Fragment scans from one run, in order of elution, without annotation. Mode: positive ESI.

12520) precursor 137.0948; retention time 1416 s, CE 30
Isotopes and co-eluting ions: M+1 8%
55.0424 100
137.0950 24
54.0346 19
95.0609 8
81.0705 4
68.0501 4
93.0704 3
91.0548 3
95.0861 3

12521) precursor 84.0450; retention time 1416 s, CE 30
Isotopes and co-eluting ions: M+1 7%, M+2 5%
84.0451 100
56.0503 37
53.0030 1

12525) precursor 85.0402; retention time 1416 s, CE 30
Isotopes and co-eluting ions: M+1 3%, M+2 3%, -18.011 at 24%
85.0403 100
57.0536 2
67.0549 2
57.0342 2
68.0250 1
56.0502 1

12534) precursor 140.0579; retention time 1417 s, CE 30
58.0295 100
140.0580 74
81.0215 39
99.0557 27
69.9930 10
99.0319 6
57.0455 4
98.0717 4
122.0475 3

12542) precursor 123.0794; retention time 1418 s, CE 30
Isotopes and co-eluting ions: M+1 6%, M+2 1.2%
82.0532 100
123.0793 3
107.2853 3

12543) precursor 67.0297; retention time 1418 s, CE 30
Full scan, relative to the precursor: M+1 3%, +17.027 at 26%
67.0298 100
65.0393 1

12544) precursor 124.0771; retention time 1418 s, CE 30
83.0610 100
83.0565 37
83.0633 17

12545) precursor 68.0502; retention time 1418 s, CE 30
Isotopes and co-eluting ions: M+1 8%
68.0502 100
68.0331 36
68.0268 9
67.0298 1

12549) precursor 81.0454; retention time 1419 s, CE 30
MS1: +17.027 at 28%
54.0346 100
81.0454 28
79.0549 4

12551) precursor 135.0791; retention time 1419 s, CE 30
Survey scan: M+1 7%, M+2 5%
93.0453 100
94.0531 74
135.0793 34
84.0324 12
108.0435 10
107.0859 5

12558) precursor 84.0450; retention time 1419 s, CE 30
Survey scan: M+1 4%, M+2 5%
84.0451 100
56.0502 34
53.0029 1

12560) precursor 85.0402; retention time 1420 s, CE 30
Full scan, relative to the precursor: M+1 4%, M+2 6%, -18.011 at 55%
85.0403 100
57.0342 2
57.0535 2
67.0549 1
68.0250 1
56.0502 1
57.0706 1

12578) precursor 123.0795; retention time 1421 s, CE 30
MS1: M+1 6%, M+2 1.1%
82.0532 100

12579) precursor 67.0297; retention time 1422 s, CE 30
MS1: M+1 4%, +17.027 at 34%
67.0298 100
65.0393 1

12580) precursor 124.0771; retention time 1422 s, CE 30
83.0610 100
83.0564 35
82.0531 25
87.9897 17

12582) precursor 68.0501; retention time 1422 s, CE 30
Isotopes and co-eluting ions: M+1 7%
68.0502 100
68.0331 37
68.0268 8
67.0297 1

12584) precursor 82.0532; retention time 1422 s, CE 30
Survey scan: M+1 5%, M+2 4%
82.0530 100
55.0379 80
67.0298 46
54.0346 36
53.9982 27
50.0776 20
50.0681 18

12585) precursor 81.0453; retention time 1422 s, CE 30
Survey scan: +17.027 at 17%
54.0346 100
81.0454 29
79.0549 4

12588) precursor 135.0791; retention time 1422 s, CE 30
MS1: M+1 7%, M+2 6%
93.0453 100
94.0531 74
135.0792 38
108.0436 10
84.0324 9
107.0858 4
68.0375 4

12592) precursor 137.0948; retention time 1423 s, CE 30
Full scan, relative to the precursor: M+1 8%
55.0424 100
137.0952 31
54.0346 21
95.0608 8
91.0545 5
93.0704 5
81.0705 5
67.0548 4
68.0502 4
95.0861 4

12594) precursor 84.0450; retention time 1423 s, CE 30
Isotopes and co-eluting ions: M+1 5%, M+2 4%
84.0451 100
56.0503 34
53.0029 1

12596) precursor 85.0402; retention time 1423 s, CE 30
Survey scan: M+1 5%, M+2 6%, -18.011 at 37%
85.0403 100
57.0536 2
57.0343 2
67.0548 1
68.0249 1
56.0502 1
57.0706 1

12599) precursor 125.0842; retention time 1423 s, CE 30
125.0841 100
83.0609 26
84.0642 21
106.8921 9
89.9526 9

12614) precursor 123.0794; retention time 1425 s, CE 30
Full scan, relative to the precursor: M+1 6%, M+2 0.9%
82.0532 100
113.0090 3
62.0208 3
62.0128 3

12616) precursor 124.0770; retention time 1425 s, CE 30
83.0610 100
83.0566 40
82.0533 24
92.9588 16
88.0003 15

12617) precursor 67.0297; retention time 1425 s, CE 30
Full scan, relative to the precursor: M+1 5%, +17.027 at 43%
67.0299 100
65.0393 1

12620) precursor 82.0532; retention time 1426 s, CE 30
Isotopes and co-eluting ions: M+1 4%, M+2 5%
55.0379 100
82.0532 94
54.0346 36
67.0298 32
72.0918 13

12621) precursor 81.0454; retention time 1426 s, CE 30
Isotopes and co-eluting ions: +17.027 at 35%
54.0346 100
81.0454 27
79.0548 3

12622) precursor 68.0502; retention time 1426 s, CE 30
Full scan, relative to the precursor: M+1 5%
68.0502 100
68.0332 40
68.0268 8
67.0297 1

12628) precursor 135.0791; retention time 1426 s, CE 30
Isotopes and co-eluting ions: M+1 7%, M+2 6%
93.0453 100
94.0531 77
135.0794 39
84.0324 11
108.0434 8
95.0610 4
107.0860 3

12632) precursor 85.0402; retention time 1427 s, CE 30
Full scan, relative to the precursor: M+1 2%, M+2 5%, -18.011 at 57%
85.0403 100
57.0536 2
57.0343 2
67.0549 2
68.0250 1
56.0502 1
57.0456 1

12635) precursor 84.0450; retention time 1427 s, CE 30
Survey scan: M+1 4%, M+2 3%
84.0451 100
56.0503 34
53.0030 1

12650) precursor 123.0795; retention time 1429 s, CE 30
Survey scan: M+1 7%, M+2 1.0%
82.0532 100
53.1341 3

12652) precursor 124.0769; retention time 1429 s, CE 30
83.0611 100
83.0564 52
82.0530 23

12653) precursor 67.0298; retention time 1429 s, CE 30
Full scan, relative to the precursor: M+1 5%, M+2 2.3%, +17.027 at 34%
67.0299 100
65.0394 1

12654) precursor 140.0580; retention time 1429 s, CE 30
58.0295 100
140.0581 81
81.0215 37
99.0558 28
69.9930 10
99.0319 8
57.0455 4
122.0476 4
98.0718 3

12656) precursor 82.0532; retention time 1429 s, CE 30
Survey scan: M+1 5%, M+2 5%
82.0532 100
55.0379 62
54.0345 24
67.0298 17

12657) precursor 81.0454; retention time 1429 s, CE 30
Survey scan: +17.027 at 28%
54.0347 100
81.0454 31
79.0549 4

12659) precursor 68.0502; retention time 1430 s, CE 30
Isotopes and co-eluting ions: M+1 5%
68.0502 100
68.0332 39
68.0268 9
67.0298 1

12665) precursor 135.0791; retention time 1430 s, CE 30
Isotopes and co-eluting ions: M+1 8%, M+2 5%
93.0453 100
94.0532 66
135.0792 36
84.0325 10
108.0436 8
83.0246 4
107.0859 4
68.0375 3

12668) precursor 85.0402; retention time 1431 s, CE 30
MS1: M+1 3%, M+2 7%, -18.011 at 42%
85.0403 100
57.0342 2
57.0536 2
67.0549 1
57.0707 1
68.0250 1
56.0502 1

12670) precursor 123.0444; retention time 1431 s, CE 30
82.0532 100

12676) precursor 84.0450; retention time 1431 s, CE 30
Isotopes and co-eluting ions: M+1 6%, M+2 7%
84.0451 100
56.0503 35
53.0030 1

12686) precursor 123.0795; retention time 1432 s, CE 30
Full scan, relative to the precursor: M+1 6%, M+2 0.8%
82.0532 100

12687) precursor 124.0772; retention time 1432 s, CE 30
83.0610 100
83.0565 29
121.1232 19
99.9985 19
53.9541 17
83.9860 17
76.0290 16

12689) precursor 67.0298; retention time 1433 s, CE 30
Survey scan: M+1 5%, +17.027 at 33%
67.0298 100
65.0393 1

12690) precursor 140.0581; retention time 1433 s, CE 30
58.0295 100
140.0581 66
81.0216 30
99.0558 24
69.9930 10
99.0319 5
57.0455 5
98.0718 4
122.0478 3

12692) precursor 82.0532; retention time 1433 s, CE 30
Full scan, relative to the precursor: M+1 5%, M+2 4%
82.0532 100
55.0380 67
54.0346 45
63.0566 12
65.0917 12

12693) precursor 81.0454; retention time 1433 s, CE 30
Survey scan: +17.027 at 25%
54.0347 100
81.0454 29
79.0549 4

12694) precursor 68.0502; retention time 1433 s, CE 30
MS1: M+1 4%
68.0503 100
53.0030 1

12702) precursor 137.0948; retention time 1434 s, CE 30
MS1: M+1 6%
55.0424 100
137.0950 30
54.0346 18
95.0609 10
68.0501 5
93.0704 4
91.0547 4
81.0705 4

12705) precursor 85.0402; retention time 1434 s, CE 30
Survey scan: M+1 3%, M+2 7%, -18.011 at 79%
85.0403 100
57.0343 2
57.0536 2
67.0550 2
68.0250 1
57.0707 1

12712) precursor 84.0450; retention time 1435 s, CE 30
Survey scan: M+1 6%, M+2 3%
84.0451 100
56.0503 37
53.0030 1

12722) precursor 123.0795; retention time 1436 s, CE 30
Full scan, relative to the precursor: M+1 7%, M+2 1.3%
82.0532 100
64.0173 3
61.0670 3

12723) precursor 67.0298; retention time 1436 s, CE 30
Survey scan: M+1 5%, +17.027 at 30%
67.0299 100
65.0393 1

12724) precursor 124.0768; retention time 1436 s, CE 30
83.0610 100
83.0565 75
54.0692 25
64.0507 24

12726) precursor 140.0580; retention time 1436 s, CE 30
58.0295 100
140.0582 64
81.0216 34
99.0558 24
69.9931 9
99.0323 7
98.0717 5
57.0454 4

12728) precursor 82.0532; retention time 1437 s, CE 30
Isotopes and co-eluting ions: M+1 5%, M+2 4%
82.0532 100
55.0380 50
54.0346 29
57.9304 17

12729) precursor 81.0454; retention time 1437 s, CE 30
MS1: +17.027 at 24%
54.0347 100
81.0454 30
79.0549 3

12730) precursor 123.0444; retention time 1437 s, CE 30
82.0532 100

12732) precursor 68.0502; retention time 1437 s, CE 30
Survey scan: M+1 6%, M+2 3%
68.0502 100
66.0427 1

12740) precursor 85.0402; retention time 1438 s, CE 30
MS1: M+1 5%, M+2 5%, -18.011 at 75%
85.0403 100
57.0342 2
57.0536 2
67.0549 1
68.0250 1
56.0502 1
57.0706 1

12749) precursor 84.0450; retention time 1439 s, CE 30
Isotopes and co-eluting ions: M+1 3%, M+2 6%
84.0451 100
56.0503 33
53.0030 1

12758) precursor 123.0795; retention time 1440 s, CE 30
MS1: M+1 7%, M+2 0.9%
82.0532 100
121.1111 4
85.8811 3
61.0547 3

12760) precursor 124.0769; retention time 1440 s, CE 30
83.0610 100
83.0565 43
82.0533 20
85.9540 14
71.0950 13

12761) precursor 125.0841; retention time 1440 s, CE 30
125.0841 100
84.0642 18
83.0610 17
79.0548 8
84.0563 7
108.9243 7
121.0533 7
85.9396 7
118.9020 6

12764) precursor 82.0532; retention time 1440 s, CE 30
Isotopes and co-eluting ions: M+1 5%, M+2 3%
82.0532 100
55.0379 69
54.0345 43
67.0296 28
82.0556 19

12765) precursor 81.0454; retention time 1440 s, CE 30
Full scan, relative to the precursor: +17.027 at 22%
54.0347 100
81.0454 27
79.0549 3

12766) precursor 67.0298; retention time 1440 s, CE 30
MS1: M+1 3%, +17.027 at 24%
67.0299 100
65.0393 1

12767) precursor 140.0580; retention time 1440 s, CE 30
58.0295 100
140.0582 72
81.0216 33
99.0558 24
69.9931 9
99.0322 6
122.0478 5

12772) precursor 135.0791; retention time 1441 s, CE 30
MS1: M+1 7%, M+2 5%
93.0453 100
94.0531 69
135.0793 39
108.0435 11
84.0325 10
107.0859 4
83.0247 3

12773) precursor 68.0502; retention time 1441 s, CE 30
68.0502 100
68.0332 41
68.0269 9
67.0298 1

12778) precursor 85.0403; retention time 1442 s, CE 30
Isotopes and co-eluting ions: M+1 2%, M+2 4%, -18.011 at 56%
85.0403 100
57.0343 2
57.0536 2
67.0550 2
68.0250 1
57.0707 1
57.0455 1

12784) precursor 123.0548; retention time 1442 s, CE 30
82.0532 100

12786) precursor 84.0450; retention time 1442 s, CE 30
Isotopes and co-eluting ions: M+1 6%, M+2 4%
84.0451 100
56.0503 37
53.0030 1

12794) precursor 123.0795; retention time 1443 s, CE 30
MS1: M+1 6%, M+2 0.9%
82.0532 100

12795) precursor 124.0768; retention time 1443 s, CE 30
83.0610 100
83.0565 37
88.0398 24
85.8908 21

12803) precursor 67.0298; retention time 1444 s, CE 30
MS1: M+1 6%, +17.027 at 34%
67.0298 100
65.0393 1

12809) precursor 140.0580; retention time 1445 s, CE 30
58.0295 100
140.0581 66
81.0216 38
99.0558 24
69.9931 7
99.0320 6
57.0454 4
122.0477 4
98.0719 3

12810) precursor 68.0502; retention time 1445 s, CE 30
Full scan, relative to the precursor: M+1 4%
68.0502 100
68.0332 41
68.0268 9
67.0297 1

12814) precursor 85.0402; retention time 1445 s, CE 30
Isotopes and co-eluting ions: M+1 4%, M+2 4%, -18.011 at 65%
85.0403 100
57.0343 2
57.0536 2
67.0550 1
56.0502 1
68.0250 1

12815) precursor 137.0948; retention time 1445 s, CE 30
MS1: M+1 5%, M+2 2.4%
55.0424 100
137.0950 28
54.0346 25
95.0608 9
96.0561 5
93.0702 5
109.0642 4
81.0706 3
95.0859 3

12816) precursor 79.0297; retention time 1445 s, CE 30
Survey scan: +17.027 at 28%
79.0298 100
52.0190 61
53.0394 19
77.0393 12
53.0030 8
51.0237 6
63.9984 3
53.9982 2

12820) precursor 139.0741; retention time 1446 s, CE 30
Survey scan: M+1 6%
98.0480 100
93.0704 31
57.0216 30
139.0750 20
58.0295 15
56.9161 9

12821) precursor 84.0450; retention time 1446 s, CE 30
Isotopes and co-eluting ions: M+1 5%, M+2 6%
84.0451 100
56.0503 35

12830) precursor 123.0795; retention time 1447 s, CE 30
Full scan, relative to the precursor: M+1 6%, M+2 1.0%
82.0532 100

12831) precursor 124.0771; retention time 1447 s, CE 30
83.0609 100
83.0565 25
82.0530 19
95.9516 16
68.0809 14

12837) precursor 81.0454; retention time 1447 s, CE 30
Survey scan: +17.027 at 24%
54.0347 100
81.0454 28

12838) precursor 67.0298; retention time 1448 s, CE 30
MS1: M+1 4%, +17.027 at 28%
67.0299 100
65.0393 1

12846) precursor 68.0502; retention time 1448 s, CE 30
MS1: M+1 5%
68.0502 100
68.0332 42
68.0268 10
67.0298 1

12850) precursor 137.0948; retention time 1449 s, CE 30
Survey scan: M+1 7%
55.0424 100
137.0950 27
54.0346 22
95.0609 10
96.0560 4
95.0860 4
93.0703 3
91.0547 3
109.0649 3

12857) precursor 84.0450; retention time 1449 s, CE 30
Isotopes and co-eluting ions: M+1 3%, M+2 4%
84.0451 100
56.0503 34

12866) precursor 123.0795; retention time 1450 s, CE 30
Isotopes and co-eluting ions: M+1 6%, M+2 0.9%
82.0532 100

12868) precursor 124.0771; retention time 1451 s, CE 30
83.0609 100
83.0565 60
82.0531 50
109.1051 19

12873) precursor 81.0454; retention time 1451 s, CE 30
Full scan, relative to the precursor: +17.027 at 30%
54.0346 100
81.0454 30
79.0549 3

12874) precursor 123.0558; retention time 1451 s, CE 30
82.0532 100

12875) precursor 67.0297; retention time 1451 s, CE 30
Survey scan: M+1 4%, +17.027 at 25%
67.0298 100
65.0393 1

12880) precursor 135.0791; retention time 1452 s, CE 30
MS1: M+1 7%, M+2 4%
93.0453 100
94.0531 71
135.0792 36
84.0324 9
108.0436 9
83.0247 4
107.0859 4

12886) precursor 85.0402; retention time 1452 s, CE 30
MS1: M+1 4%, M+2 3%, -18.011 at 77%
85.0403 100
57.0343 2
67.0550 2
57.0536 1
57.0707 1
68.0250 1

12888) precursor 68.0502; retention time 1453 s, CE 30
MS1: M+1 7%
68.0502 100
66.0426 1

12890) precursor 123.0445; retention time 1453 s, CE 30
82.0532 100

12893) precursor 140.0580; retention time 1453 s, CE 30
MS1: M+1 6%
58.0295 100
140.0582 66
81.0216 41
99.0558 23
69.9931 9
99.0319 6
98.0717 5
122.0477 5
57.0455 4

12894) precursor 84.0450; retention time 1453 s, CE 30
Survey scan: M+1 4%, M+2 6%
84.0451 100
56.0503 31
53.0029 1

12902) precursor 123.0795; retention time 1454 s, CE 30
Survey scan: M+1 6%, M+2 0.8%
82.0532 100
121.1173 4

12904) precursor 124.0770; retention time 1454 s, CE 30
83.0609 100
83.0564 52
83.0502 22
82.0533 18
121.1130 15
69.8816 14
96.9983 14
120.8447 14
102.0846 13
86.9984 13

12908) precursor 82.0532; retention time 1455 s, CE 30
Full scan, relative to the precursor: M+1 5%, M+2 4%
82.0531 100
55.0380 59
54.0346 28
67.0299 23

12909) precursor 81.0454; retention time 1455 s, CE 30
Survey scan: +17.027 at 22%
54.0346 100
81.0454 30
79.0549 4
53.9982 3

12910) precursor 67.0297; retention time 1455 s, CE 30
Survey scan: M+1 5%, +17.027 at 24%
67.0298 100
65.0393 1

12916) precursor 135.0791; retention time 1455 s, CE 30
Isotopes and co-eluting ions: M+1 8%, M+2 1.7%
93.0453 100
94.0531 79
135.0793 41
108.0435 9
84.0324 9
95.0609 3
108.0686 3

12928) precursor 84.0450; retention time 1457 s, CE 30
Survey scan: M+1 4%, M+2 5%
84.0451 100
56.0503 37
53.0029 1

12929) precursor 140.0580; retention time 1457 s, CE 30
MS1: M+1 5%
58.0295 100
140.0581 71
81.0215 43
99.0557 23
69.9930 9
122.0476 5
57.0454 4
99.0318 4
98.0716 4

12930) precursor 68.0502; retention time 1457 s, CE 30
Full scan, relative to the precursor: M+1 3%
68.0502 100
68.0331 40
68.0267 9
67.0296 1

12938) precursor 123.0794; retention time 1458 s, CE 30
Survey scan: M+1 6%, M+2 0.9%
82.0532 100

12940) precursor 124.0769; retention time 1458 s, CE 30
83.0611 100
83.0565 59
82.0531 41
63.9112 19
61.0021 18

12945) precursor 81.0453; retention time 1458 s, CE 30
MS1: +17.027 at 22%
54.0346 100
81.0454 30
79.0549 4
53.9982 3

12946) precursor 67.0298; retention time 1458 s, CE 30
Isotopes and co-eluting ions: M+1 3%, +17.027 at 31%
67.0299 100
65.0394 1

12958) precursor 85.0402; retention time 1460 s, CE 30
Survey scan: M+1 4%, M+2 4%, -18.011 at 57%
85.0403 100
57.0342 2
57.0536 2
67.0549 2
57.0706 1
68.0250 1

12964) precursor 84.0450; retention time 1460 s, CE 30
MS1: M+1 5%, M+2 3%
84.0451 100
56.0503 31

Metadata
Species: Mus musculus
Instrument: Thermo Q Exactive HF-X Orbitrap
Study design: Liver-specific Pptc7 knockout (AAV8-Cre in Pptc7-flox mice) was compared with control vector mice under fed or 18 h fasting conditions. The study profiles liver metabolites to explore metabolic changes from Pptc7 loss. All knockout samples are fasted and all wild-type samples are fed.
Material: Liver
Treatment: fed (control)
Genotype: wild type
Extract: acetonitrile/methanol/water 4/4/2
Method: HILIC positive mode
Project: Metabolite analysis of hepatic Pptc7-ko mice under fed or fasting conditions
